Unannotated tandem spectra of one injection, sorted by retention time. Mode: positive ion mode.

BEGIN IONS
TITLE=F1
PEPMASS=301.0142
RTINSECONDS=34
107.0605 15
108.0683 35
159.0774 7
169.0599 6
170.0725 11
185.0815 64
186.0890 100
187.0924 15
204.0322 18
206.0311 5
219.0409 16
221.0579 55
222.0599 13
223.0558 19
END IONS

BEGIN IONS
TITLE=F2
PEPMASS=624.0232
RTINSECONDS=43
243.0389 2
287.9474 4
331.9454 3
393.9726 5
413.9718 5
415.9643 3
455.9895 3
475.9934 5
477.9889 9
540.0067 13
541.0082 3
558.0154 5
622.0281 100
622.1456 2
END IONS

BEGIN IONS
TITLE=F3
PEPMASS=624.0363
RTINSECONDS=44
274.9257 2
333.9474 3
351.9616 3
353.9609 3
393.9656 4
413.9777 3
455.9893 5
457.9836 3
475.9930 4
477.9869 7
540.0060 15
558.0097 5
622.0283 100
624.0347 4
END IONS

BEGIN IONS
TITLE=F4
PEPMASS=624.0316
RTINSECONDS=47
243.0380 4
331.9543 6
393.9722 3
413.9787 4
415.9772 4
455.9832 4
475.9872 4
475.9960 3
477.9874 6
540.0059 15
541.0043 4
558.0142 8
622.0292 100
624.0299 4
END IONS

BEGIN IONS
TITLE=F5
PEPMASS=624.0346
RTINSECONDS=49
243.0371 7
244.0422 2
287.9530 3
351.9582 2
393.9698 4
395.9570 4
415.9673 3
475.9933 5
477.9890 7
540.0044 15
541.0059 3
558.0168 5
622.0295 100
624.0296 4
END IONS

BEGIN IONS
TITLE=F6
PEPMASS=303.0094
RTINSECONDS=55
107.0618 28
108.0690 41
169.0619 23
181.9160 12
185.0840 74
186.0874 100
187.0925 22
203.0292 11
204.0298 23
206.0275 23
219.0460 29
221.0582 69
223.0552 32
232.9190 11
END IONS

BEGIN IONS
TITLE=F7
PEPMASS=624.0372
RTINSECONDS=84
289.9434 5
331.9530 4
393.9741 4
413.9779 4
415.9738 5
455.9885 3
475.9935 5
477.9884 8
540.0050 17
541.0098 3
558.0216 7
622.0292 100
622.1504 2
624.0403 6
END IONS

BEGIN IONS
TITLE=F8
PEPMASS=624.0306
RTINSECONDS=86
269.9407 3
291.9355 3
352.9412 2
393.9641 4
394.9736 3
413.9734 3
415.9732 4
455.9911 4
475.9938 3
477.9906 5
540.0051 19
541.0052 4
558.0096 6
622.0291 100
END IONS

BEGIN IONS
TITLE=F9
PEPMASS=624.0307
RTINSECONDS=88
289.9419 3
329.9572 3
331.9525 6
353.9607 3
393.9658 6
413.9743 3
415.9715 4
455.9798 4
475.9943 4
477.9870 8
540.0023 16
541.0102 5
558.0137 4
622.0281 100
END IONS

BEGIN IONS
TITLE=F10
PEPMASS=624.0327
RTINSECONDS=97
270.0030 3
331.9528 3
373.9650 3
393.9702 5
415.9712 3
455.9868 4
475.9993 5
477.9865 6
540.0068 11
541.0106 3
558.0156 6
622.0283 100
622.1395 3
624.0344 4
END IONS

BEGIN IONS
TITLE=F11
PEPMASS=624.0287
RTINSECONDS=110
269.9415 2
289.9467 2
331.9524 4
351.9594 5
393.9698 5
415.9749 4
455.9913 4
475.9888 3
477.9901 5
478.9875 2
540.0059 14
541.0054 5
558.0204 5
622.0285 100
END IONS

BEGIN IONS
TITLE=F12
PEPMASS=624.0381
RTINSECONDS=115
125.9928 2
206.9688 2
331.9538 2
393.9689 3
415.9684 5
455.9835 5
475.9931 4
477.9905 6
540.0068 13
541.0150 4
558.0193 7
622.0297 100
622.1434 2
624.0375 3
END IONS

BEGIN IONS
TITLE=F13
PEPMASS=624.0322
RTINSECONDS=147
289.9431 3
290.9272 4
331.9536 4
351.9653 4
393.9671 6
413.9761 3
415.9731 3
455.9942 3
475.9901 4
477.9873 6
540.0071 16
558.0123 8
622.0291 100
624.0351 5
END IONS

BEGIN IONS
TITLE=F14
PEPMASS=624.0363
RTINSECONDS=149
191.9608 3
351.9630 3
373.9710 2
393.9684 4
413.9793 3
415.9703 3
455.9850 4
475.9888 4
477.9895 9
540.0074 16
541.0099 3
558.0175 5
622.0286 100
624.0311 2
END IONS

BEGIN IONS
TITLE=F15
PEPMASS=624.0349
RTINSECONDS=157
287.9465 3
289.9432 2
331.9534 3
373.9579 2
394.9715 2
413.9675 3
415.9747 3
455.9851 3
475.9892 6
477.9918 8
540.0034 12
541.0098 3
558.0170 4
622.0299 100
END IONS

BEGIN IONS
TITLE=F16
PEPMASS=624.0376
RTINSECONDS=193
274.9301 3
311.9479 2
331.9480 2
393.9656 4
413.9718 4
455.9864 4
457.9796 4
475.9887 5
477.9881 12
540.0078 17
541.0043 3
558.0198 4
622.0295 100
624.0334 4
END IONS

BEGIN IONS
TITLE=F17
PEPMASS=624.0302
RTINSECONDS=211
331.9540 2
351.9549 3
393.9664 4
394.9653 2
413.9786 3
415.9669 2
455.9808 4
475.9976 5
477.9859 6
540.0045 12
541.0106 4
558.0155 8
622.0297 100
624.0372 3
END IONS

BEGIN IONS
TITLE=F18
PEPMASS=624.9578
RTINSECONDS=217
156.0135 6
274.9289 4
289.9406 4
331.9619 5
393.9754 5
413.9734 8
457.9804 5
475.9915 5
477.9845 8
540.0049 18
541.0141 5
558.0165 9
622.0342 100
623.0375 45
END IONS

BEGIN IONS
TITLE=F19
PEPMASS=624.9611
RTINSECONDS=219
106.0563 8
156.0109 6
331.9535 7
393.9676 5
415.9824 5
455.9865 6
475.9935 7
477.9941 11
533.8739 6
540.0129 19
541.0122 6
558.0181 6
622.0292 100
623.0389 31
END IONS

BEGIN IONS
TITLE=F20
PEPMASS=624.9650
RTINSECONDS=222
106.0549 7
184.0756 5
289.9709 6
349.9736 5
358.9968 5
393.9739 5
455.9814 8
475.9961 5
477.9939 10
540.0095 17
540.9968 10
558.0291 6
622.0331 100
623.0369 38
END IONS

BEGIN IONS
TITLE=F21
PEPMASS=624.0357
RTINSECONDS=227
274.9307 2
285.9608 2
331.9523 5
350.9363 2
393.9714 7
394.9900 3
413.9830 3
415.9738 2
455.9852 4
475.9881 3
477.9911 6
540.0020 15
558.0154 5
622.0282 100
END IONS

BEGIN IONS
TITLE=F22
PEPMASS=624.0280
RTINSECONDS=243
289.9418 3
311.9459 3
333.9549 3
352.9528 3
393.9738 5
415.9667 2
416.9604 2
455.9794 4
475.9969 5
477.9879 7
540.0055 13
541.0126 3
558.0135 5
622.0293 100
END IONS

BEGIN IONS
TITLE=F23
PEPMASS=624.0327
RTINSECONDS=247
351.9628 4
393.9669 4
413.9752 3
415.9766 5
455.9819 4
475.9884 5
476.9860 3
477.9870 11
540.0057 18
541.0045 3
558.0134 4
622.0281 100
622.1404 4
624.0306 5
END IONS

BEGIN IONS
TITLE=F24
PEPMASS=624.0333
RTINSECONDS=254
245.9360 3
329.9515 3
349.9715 2
393.9676 7
395.9663 3
415.9742 5
455.9922 6
475.9982 3
477.9894 6
478.9919 5
540.0040 13
558.0121 4
622.0294 100
624.0305 4
END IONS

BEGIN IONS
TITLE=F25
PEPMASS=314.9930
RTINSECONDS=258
131.1549 8
136.9695 8
143.0096 9
143.0572 8
158.0097 8
185.9328 9
205.0399 100
206.0366 12
207.0367 30
231.9313 9
237.0232 13
284.9976 23
286.9878 14
313.2042 9
END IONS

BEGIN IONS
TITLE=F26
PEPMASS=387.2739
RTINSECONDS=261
71.9840 2
117.0703 2
152.9833 2
178.1190 28
202.8625 2
202.8965 2
205.0256 2
205.1308 100
206.1335 11
223.1382 3
259.9189 2
318.1986 2
325.2221 2
335.2056 2
END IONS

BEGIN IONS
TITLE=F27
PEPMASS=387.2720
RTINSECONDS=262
45.9767 6
89.8681 8
178.1193 33
205.1297 100
206.1306 13
211.9799 7
222.8944 8
227.9769 7
234.1589 6
295.1926 6
344.1590 7
365.2256 6
374.8574 7
385.2834 7
END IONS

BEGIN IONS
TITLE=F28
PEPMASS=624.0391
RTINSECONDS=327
289.9420 4
331.9544 4
336.9394 2
349.9528 3
353.9524 3
393.9656 6
415.9711 4
455.9766 5
477.9889 10
478.9781 3
540.0095 15
540.9955 4
558.0184 7
622.0278 100
END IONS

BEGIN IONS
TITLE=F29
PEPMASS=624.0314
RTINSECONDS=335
103.0091 3
289.9404 3
351.9633 3
373.9617 3
393.9702 2
413.9719 3
415.9748 3
455.9869 2
475.9933 2
477.9876 8
494.0059 2
540.0021 11
558.0117 9
622.0289 100
END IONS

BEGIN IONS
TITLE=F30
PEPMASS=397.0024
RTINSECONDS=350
168.0541 15
169.0636 32
191.9622 12
192.8400 12
204.0305 100
205.0355 12
206.0293 22
220.0254 87
221.0304 12
222.0235 18
223.0175 11
267.9960 22
268.9890 11
331.2183 11
END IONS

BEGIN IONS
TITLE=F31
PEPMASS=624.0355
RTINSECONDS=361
125.9918 3
246.9221 3
287.9495 3
295.1827 3
352.9401 3
393.9673 4
413.9803 3
456.0021 3
475.9991 5
477.9870 8
540.0071 15
558.0215 5
602.0348 2
622.0311 100
END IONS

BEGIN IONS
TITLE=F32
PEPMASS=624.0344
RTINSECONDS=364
186.9731 3
352.9357 3
373.9576 3
393.9693 11
395.9622 3
413.9715 3
415.9677 6
455.9932 3
475.9969 3
477.9877 3
540.0103 19
558.0188 6
559.0219 4
622.0292 100
END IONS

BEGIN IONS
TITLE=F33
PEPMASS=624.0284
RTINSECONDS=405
290.9226 2
331.9507 4
393.9718 5
413.9731 4
418.9600 3
455.9857 4
475.9991 4
477.9851 7
535.5168 3
540.0070 15
541.0085 3
558.0206 7
622.0305 100
624.0320 4
END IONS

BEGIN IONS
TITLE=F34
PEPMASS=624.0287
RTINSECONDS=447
186.9618 3
292.9232 3
331.9562 6
333.9547 3
371.9732 3
413.9814 4
455.9857 4
475.9921 7
477.9964 3
540.0020 11
558.0062 4
621.4262 3
622.0322 100
624.0304 4
END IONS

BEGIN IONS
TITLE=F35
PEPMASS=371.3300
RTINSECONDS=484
103.9536 11
139.0092 12
141.0556 14
182.9720 12
187.0380 12
240.8679 12
254.9852 12
268.2640 100
268.3098 11
269.2646 14
285.1169 11
293.9000 12
331.1569 12
369.3078 14
END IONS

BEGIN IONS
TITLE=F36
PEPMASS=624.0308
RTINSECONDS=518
274.9305 3
287.9513 3
289.9449 3
351.9601 3
393.9694 4
455.9883 6
475.9840 4
476.9694 4
477.9844 12
540.0042 14
558.0176 4
622.0288 100
622.1567 4
624.0251 4
END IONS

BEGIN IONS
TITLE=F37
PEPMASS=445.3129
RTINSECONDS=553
115.0766 13
147.0988 14
155.0853 14
213.0146 13
215.0648 17
230.9101 14
241.0685 17
254.0814 16
321.9115 15
347.8532 14
359.2467 16
374.8116 14
386.3712 13
445.3156 100
END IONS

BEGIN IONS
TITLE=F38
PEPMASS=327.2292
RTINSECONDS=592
117.0895 7
156.0047 7
166.0731 7
182.9176 6
203.0747 7
245.8784 7
255.9631 7
259.0124 8
263.0815 7
288.9046 7
295.1991 7
305.1828 7
325.2012 14
327.2296 100
END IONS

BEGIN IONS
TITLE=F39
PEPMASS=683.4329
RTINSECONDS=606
214.1093 11
276.0665 13
301.1325 16
356.9196 12
379.1991 11
412.1642 11
433.8711 11
456.7509 12
516.8408 11
521.4150 13
598.9233 14
602.6749 11
663.5506 13
683.4424 100
END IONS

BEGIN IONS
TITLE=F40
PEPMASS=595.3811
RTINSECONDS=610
169.0790 12
196.0804 10
212.9915 10
227.9413 11
297.9898 10
315.1958 10
325.1150 12
342.9032 11
347.1307 11
450.1489 10
459.7433 11
479.9235 10
593.6293 11
595.3822 100
END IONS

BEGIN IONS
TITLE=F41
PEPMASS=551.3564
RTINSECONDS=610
173.0044 9
184.0990 12
215.0794 8
277.2210 10
328.8351 8
359.2409 8
361.0594 9
363.8333 8
385.8674 8
413.8982 8
454.0203 9
465.2376 16
547.1719 10
551.3577 100
END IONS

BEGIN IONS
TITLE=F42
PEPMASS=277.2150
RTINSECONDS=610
101.9709 6
109.0663 5
113.9642 7
121.0257 13
132.8888 5
149.0224 100
150.0234 17
150.0483 6
156.9020 8
167.0664 6
174.0596 6
188.9677 8
213.9208 8
253.0812 6
END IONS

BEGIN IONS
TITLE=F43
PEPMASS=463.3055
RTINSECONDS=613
142.0085 12
186.0785 14
245.2433 12
279.8248 14
298.9029 13
327.2291 21
341.8546 12
345.1924 12
349.1873 12
367.1085 12
387.1761 16
435.2100 13
437.1861 13
463.3020 100
END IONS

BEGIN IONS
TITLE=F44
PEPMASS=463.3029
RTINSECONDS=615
156.0718 9
175.0072 13
186.0883 26
199.0916 10
221.1025 10
261.1089 9
316.1416 9
323.1711 11
323.2310 13
331.1743 10
342.3212 9
345.1958 11
383.1524 10
463.3019 100
END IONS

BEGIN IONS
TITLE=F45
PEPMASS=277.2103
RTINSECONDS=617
76.0622 7
99.9861 11
121.0302 30
137.0263 7
149.0226 100
150.0274 15
161.0651 7
167.0299 7
170.9612 7
181.8893 7
201.9234 7
208.9431 8
233.9335 7
275.2758 13
END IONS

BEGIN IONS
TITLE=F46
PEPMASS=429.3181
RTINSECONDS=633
120.9647 9
158.9958 11
160.0301 8
161.0121 9
198.0165 9
287.1270 9
295.1447 9
323.1962 10
330.7875 8
357.2211 9
358.2579 8
373.1888 10
387.2737 8
429.3169 100
END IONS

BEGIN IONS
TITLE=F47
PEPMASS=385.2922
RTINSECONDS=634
157.1266 11
187.0705 12
189.0768 12
230.8250 12
259.9637 11
285.1695 12
321.2161 13
323.7934 11
327.2270 53
328.2330 11
332.2136 12
346.2531 11
383.3370 14
385.2950 100
END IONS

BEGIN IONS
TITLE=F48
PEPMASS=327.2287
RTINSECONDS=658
111.9610 11
115.0571 11
129.9352 10
165.0882 10
165.1214 14
171.1108 10
180.0922 12
189.0572 10
193.1238 12
197.8903 10
232.0552 10
290.7655 11
325.2119 18
327.2260 100
END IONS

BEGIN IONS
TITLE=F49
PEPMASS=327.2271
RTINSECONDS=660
97.9946 14
102.9323 11
111.0815 11
135.1179 12
168.0951 11
178.9842 12
187.0809 12
219.1263 11
227.0650 11
227.0889 15
233.8908 11
285.1092 10
325.1761 12
327.2282 100
END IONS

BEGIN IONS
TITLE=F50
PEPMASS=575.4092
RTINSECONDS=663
107.9741 12
135.0099 12
224.1073 13
234.1320 11
301.1462 18
320.8179 10
327.2338 16
328.2437 9
335.1372 9
347.9352 13
350.8741 11
440.5141 12
474.1541 10
575.4167 100
END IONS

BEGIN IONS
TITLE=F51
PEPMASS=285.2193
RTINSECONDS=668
147.0783 16
159.1150 17
161.0941 23
161.1282 18
168.0952 15
169.0985 19
170.1996 14
171.0781 18
187.1049 27
202.8623 15
222.8627 15
244.1858 16
257.1890 15
285.2176 100
END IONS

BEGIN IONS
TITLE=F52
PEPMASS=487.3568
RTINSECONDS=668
148.9752 11
164.1626 11
181.0540 11
226.9305 12
251.8677 10
273.0495 11
314.7928 11
330.8777 12
338.9496 12
350.0506 12
380.8963 12
397.2412 12
426.8733 11
487.3616 100
END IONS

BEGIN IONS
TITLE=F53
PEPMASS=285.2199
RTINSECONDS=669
119.0832 23
131.0815 10
135.1150 10
159.1216 10
161.0975 12
173.1373 22
177.1542 10
178.9871 10
195.0598 11
201.1284 10
218.1656 12
229.1939 16
256.1700 10
285.2189 100
END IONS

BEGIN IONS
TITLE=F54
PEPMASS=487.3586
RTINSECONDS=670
97.1045 8
116.9970 8
158.9030 9
197.1642 11
222.0018 8
229.0434 11
240.9599 8
276.8399 9
291.2338 10
336.8231 8
341.1929 9
417.2158 9
485.7007 10
487.3602 100
END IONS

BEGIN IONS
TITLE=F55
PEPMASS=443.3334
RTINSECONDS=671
102.1253 7
123.1188 6
125.0340 5
128.0031 6
155.9923 6
156.9297 6
158.9932 6
206.9768 6
299.9137 5
355.2220 6
366.2973 5
395.1601 5
399.9001 6
443.3318 100
END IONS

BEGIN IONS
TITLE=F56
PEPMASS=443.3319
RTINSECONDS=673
96.1002 12
97.9723 10
136.9774 12
177.1038 11
217.9069 10
220.9042 12
315.1347 12
316.1977 15
324.0431 11
339.2311 12
357.2497 12
358.6750 11
379.1716 10
443.3357 100
END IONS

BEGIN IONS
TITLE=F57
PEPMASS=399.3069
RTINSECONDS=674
97.9702 8
162.9703 8
168.9932 9
188.0175 9
214.0801 8
214.1674 8
227.0112 8
241.9233 10
257.9418 9
293.8073 11
294.8132 10
379.8844 10
397.2728 9
399.3054 100
END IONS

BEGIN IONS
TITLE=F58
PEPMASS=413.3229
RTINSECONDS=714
141.9587 8
142.9789 10
145.0111 10
155.9924 9
161.1309 10
179.0351 9
196.1191 11
257.0777 8
273.1713 8
302.2214 8
361.3309 9
368.1488 9
370.2495 9
413.3228 100
END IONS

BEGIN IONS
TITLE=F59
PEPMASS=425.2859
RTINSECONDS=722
148.0186 10
149.1355 10
170.9942 16
172.9905 10
174.0046 9
189.0016 10
199.0295 14
203.0224 15
204.0476 10
295.1305 13
301.1303 10
317.1993 10
341.2251 20
425.2868 100
END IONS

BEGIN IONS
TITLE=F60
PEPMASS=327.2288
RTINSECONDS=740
115.9737 12
116.9736 10
147.0817 10
148.0910 12
194.9654 11
233.9012 11
243.8880 10
258.8850 10
261.9041 10
278.0981 12
285.2755 10
286.2754 12
317.1921 13
327.2303 100
END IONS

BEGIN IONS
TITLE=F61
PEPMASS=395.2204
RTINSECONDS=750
145.0138 29
155.0370 28
156.9780 39
158.9937 27
170.9944 34
172.9857 24
173.0096 66
174.9897 100
176.9850 59
184.9833 38
189.0058 69
199.0237 24
203.0179 26
331.1777 31
END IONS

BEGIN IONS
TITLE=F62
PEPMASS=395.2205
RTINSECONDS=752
140.9968 25
155.0323 24
156.9788 30
158.9955 38
170.9920 50
173.0085 54
174.9895 100
176.9806 27
184.9919 30
189.0042 87
199.0030 39
199.0231 27
331.1783 46
349.1950 38
END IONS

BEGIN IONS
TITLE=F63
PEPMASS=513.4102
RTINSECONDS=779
158.9708 10
167.9897 10
181.0488 9
202.0931 10
249.1152 9
256.2624 30
257.2669 9
284.2664 11
327.1822 9
345.2428 11
373.2311 12
441.1223 10
457.3589 11
513.4149 100
END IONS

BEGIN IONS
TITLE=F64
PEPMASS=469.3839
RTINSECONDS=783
101.0616 7
151.1475 7
172.9833 7
186.9972 10
205.0229 8
212.9536 8
215.0589 8
257.1990 8
287.1750 17
305.2216 7
355.2734 7
361.3123 8
384.3224 7
469.3854 100
END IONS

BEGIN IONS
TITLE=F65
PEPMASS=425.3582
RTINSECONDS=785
77.9198 10
141.0143 14
158.9967 17
172.9100 10
172.9933 11
174.9889 12
181.0168 11
185.0134 13
187.0297 16
197.0185 10
199.0266 18
279.8448 9
387.3835 10
425.3575 100
END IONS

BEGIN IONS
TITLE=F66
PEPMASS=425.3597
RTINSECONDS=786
155.0222 9
159.0248 9
162.9666 14
167.0109 11
173.0105 19
176.9818 19
185.0112 16
188.9998 13
239.0537 9
269.1743 10
300.1581 9
324.3236 9
359.2121 14
425.3609 100
END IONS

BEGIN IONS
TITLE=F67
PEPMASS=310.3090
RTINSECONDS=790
98.0627 9
99.9714 10
132.9801 13
140.9893 10
145.1068 10
149.0214 11
154.8873 9
163.0364 10
172.0799 10
184.8882 11
216.8667 10
256.2588 13
300.2272 10
310.3061 100
END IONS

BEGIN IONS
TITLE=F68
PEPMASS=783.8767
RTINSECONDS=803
117.0889 22
175.1338 21
186.1257 50
322.2018 26
409.2556 22
409.2752 30
409.7566 23
438.2836 23
467.3047 28
496.3373 27
496.8352 32
505.3444 22
525.8387 23
783.8767 100
END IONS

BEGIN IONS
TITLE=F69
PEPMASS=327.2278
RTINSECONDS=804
107.0805 11
118.9595 12
121.1023 11
163.1094 11
165.1087 18
165.1471 13
174.9908 21
211.0776 11
214.8660 12
231.8798 12
253.1342 12
257.2654 11
325.2121 21
327.2263 100
END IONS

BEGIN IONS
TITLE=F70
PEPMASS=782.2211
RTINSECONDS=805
117.0890 48
175.1306 57
197.1165 45
228.8134 54
302.2054 55
351.2156 47
409.2607 100
438.2845 54
438.8017 47
496.3332 47
497.3521 48
525.3647 49
525.8723 57
583.3723 61
END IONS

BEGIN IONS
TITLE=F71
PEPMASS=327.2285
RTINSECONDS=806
103.0736 11
105.0342 14
115.9620 13
117.9643 12
133.0947 11
184.1590 13
187.2252 14
192.8782 18
229.8924 12
233.8971 15
256.2685 12
284.2873 59
285.2958 17
327.2280 100
END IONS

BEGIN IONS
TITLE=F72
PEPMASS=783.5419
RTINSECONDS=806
186.1240 31
322.2139 30
351.2219 29
380.2469 29
409.2655 56
429.7981 35
447.2885 36
467.3029 42
496.3410 42
496.8391 35
505.3382 30
525.3423 62
679.4555 36
783.5380 100
END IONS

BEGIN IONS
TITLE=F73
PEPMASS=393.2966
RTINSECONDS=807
134.0966 31
149.0227 100
150.0284 16
173.0079 11
182.9042 10
184.8854 8
189.0078 17
214.0453 9
256.0968 9
281.1753 10
296.1083 9
323.2638 9
377.1775 11
393.2947 72
END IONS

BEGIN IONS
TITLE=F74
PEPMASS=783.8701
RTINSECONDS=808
117.0903 13
175.1281 19
380.2456 14
389.2374 14
438.2871 20
467.3060 23
496.3480 12
496.8226 12
525.3617 13
525.8499 15
553.3488 13
612.3920 12
612.4124 15
783.8715 100
END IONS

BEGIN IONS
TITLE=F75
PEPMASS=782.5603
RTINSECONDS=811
117.0891 62
157.1029 63
186.1230 50
233.1724 49
273.1869 51
380.2407 51
409.7658 69
438.2893 100
447.2861 53
496.3240 83
496.8410 66
525.8494 66
583.4094 57
679.4512 80
END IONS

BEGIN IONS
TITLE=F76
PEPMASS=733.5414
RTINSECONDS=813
146.0925 9
166.1218 12
175.1292 12
232.1040 9
301.1992 9
322.6959 9
327.2359 10
409.2008 9
505.3344 9
537.5604 10
690.5895 8
691.3838 10
715.6564 9
733.5394 100
END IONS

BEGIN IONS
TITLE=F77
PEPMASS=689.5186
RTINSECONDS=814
158.9657 5
177.1067 5
231.1300 5
237.2135 6
351.0930 5
351.8942 6
381.2536 6
387.1250 5
405.2147 6
416.2665 5
676.5634 5
685.4023 6
687.4713 6
689.5168 100
END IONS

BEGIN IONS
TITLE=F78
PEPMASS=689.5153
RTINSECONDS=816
242.9050 9
295.9274 12
353.2306 10
401.9344 11
409.2562 9
528.0087 13
606.6099 9
610.4105 11
625.9930 9
642.4521 13
687.4724 19
687.5225 9
687.6266 10
689.5192 100
END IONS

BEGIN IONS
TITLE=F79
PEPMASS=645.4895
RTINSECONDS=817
144.0718 9
156.1066 8
183.1247 9
244.1175 10
313.9118 8
319.2487 7
322.0927 7
327.2143 11
344.1845 8
382.2087 7
458.2602 9
547.4775 7
625.5249 9
645.4906 100
END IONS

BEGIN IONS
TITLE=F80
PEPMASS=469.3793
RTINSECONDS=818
153.0077 12
159.0308 13
184.9827 13
191.8500 14
258.0568 13
287.1734 12
329.1753 12
335.2381 13
395.3617 13
413.2545 14
454.1166 15
466.4262 12
467.3471 17
469.3832 100
END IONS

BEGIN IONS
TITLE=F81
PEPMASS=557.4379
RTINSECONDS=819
101.0713 4
133.0925 2
180.9842 2
181.0859 2
299.0775 2
334.9684 2
343.0309 2
346.1784 2
373.2189 2
389.2431 2
470.2473 2
514.3397 2
555.0875 2
557.4378 100
END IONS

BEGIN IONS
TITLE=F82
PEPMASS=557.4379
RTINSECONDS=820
129.8967 1
185.0500 1
242.8404 2
264.2754 2
280.2068 1
284.3008 1
317.1385 1
333.8850 2
356.3860 1
397.0782 2
468.2406 2
491.2266 1
555.3859 2
557.4370 100
END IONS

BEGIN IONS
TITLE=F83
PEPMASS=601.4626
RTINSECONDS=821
158.9654 9
184.8743 8
184.9878 8
194.9995 9
245.1897 8
355.2648 9
415.9250 8
428.1796 7
452.0342 8
468.1374 9
545.3532 8
579.8806 8
599.4270 12
601.4625 100
END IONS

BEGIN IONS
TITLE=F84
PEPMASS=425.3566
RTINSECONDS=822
147.0164 12
163.9970 7
167.0402 13
172.9913 14
174.9877 18
177.0198 8
189.0035 20
190.0014 8
219.2146 8
223.0217 8
227.0561 8
343.2298 7
409.4042 9
425.3580 100
END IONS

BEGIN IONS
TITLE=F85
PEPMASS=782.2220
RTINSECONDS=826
117.0911 73
175.1308 61
186.1224 82
233.1732 60
371.2427 64
380.2450 100
380.7442 65
409.2683 64
438.2917 71
496.3301 65
505.3351 59
525.3483 93
554.8561 77
612.4452 71
END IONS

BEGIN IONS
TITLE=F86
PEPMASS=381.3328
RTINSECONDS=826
95.0278 11
111.0376 11
112.0454 9
132.0055 10
155.0158 9
173.0851 10
180.0312 9
189.0002 10
219.9926 10
238.1604 11
291.0949 9
342.3544 12
361.1948 12
381.3325 100
END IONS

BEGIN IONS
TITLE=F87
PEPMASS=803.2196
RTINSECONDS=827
157.1114 44
175.1271 52
186.1349 50
244.1773 39
331.2213 55
409.2659 100
437.7929 40
438.2861 41
467.3143 62
496.3226 80
496.8413 49
524.8251 38
554.8724 50
616.7568 51
END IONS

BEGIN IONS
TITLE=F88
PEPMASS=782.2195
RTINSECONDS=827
215.1456 48
351.2362 32
409.2690 33
438.2893 66
438.7781 43
439.2933 39
447.2950 44
467.3068 46
496.3236 92
497.3325 53
525.3497 100
554.3667 34
563.3654 41
612.4260 47
END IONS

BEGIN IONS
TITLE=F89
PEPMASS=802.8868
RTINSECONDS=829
117.0885 49
244.1639 67
273.2202 49
351.2364 56
389.2579 79
409.2726 76
438.2910 100
438.2975 82
438.7884 66
467.8798 51
496.3429 82
525.3268 100
554.8659 79
583.8973 74
END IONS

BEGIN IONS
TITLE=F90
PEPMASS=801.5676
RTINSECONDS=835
351.2365 60
380.2479 53
380.7463 56
409.2679 52
438.2981 70
438.7792 56
447.2995 78
448.3012 51
467.2995 100
496.3260 79
505.3460 69
554.3697 60
583.3924 54
583.8961 58
END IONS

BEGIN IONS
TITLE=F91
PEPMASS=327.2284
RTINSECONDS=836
122.9777 9
135.1111 7
187.1110 9
196.8684 9
197.1335 8
219.8892 8
220.9044 8
230.8972 8
233.8958 15
245.0687 10
257.2495 7
322.0070 7
325.2224 20
327.2299 100
END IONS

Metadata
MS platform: maXis
Sample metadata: a blank or control run
Run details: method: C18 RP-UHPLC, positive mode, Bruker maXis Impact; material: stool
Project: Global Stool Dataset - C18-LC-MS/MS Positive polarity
